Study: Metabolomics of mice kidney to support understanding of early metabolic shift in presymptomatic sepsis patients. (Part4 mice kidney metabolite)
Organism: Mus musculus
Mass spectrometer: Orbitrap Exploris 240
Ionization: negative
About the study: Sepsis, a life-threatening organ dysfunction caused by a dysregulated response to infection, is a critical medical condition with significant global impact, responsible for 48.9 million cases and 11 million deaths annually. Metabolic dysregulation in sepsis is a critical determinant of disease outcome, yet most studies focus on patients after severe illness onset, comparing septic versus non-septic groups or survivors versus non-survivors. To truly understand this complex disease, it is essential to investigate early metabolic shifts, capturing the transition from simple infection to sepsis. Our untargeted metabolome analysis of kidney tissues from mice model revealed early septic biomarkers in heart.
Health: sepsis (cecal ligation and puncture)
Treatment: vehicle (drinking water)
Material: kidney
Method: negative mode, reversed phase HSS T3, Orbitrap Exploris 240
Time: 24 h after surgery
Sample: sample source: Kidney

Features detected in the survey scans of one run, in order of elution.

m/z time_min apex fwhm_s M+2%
454.135 12.41 9.3e4 6 -
223.901 12.43 1.1e5 9 -
511.828 12.47 7.8e4 24 -
219.951 12.48 9.9e4 6 -
462.878 12.49 8.0e4 24 -
133.907 12.54 1.9e5 237 -
101.941 12.60 4.9e5 248 -
115.921 12.61 2.8e5 53 -
223.901 12.64 1.1e5 18 -
119.908 12.78 3.9e5 36 -
223.901 12.90 1.1e5 29 -
462.878 13.00 7.4e4 25 -
458.129 13.00 7.0e4 7 -
474.192 13.02 2.5e5 7 -
536.166 13.02 1.0e5 7 -
766.053 13.02 1.0e5 6 -
542.180 13.02 7.2e4 5 -
532.151 13.02 6.8e4 6 -
477.141 13.03 2.8e5 7 33
487.170 13.03 1.4e5 7 -
490.112 13.03 8.3e4 7 -
526.137 13.03 7.2e4 7 -
492.108 13.04 1.0e5 5 -
429.267 13.04 9.2e4 5 -
223.902 13.17 1.2e5 5 -
219.951 13.28 1.2e5 71 -
223.901 13.31 1.1e5 12 -
201.859 13.44 1.1e5 3 -
304.909 13.57 7.7e4 27 -
223.902 13.62 1.1e5 12 -
175.962 13.69 6.7e4 71 -
223.901 13.70 1.0e5 14 -
101.934 13.95 5.4e5 20 -
119.908 13.95 4.6e5 57 -
219.951 13.96 1.2e5 20 -
219.951 14.05 1.0e5 16 -
119.908 14.11 4.3e5 8 -
165.933 14.15 6.7e4 43 -
119.908 14.25 3.7e5 22 -
219.951 14.42 1.1e5 18 -
115.921 14.43 3.7e5 98 -
470.198 14.43 8.5e4 10 -
425.170 14.44 4.0e5 11 -
383.190 14.44 3.0e5 10 -
402.163 14.44 2.4e5 11 37
410.198 14.44 9.9e4 8 -
446.103 14.44 8.4e4 13 -
428.187 14.44 8.2e4 7 -
473.191 14.45 6.9e4 13 -
474.192 14.46 3.0e5 14 -
444.106 14.46 8.2e4 15 -
464.164 14.47 2.1e5 13 35
454.135 14.47 1.5e5 13 65
450.184 14.47 1.4e5 13 -
460.213 14.48 1.7e5 11 -
487.170 14.48 6.7e4 12 -
175.962 14.50 6.6e4 8 -
119.908 14.60 3.8e5 22 -
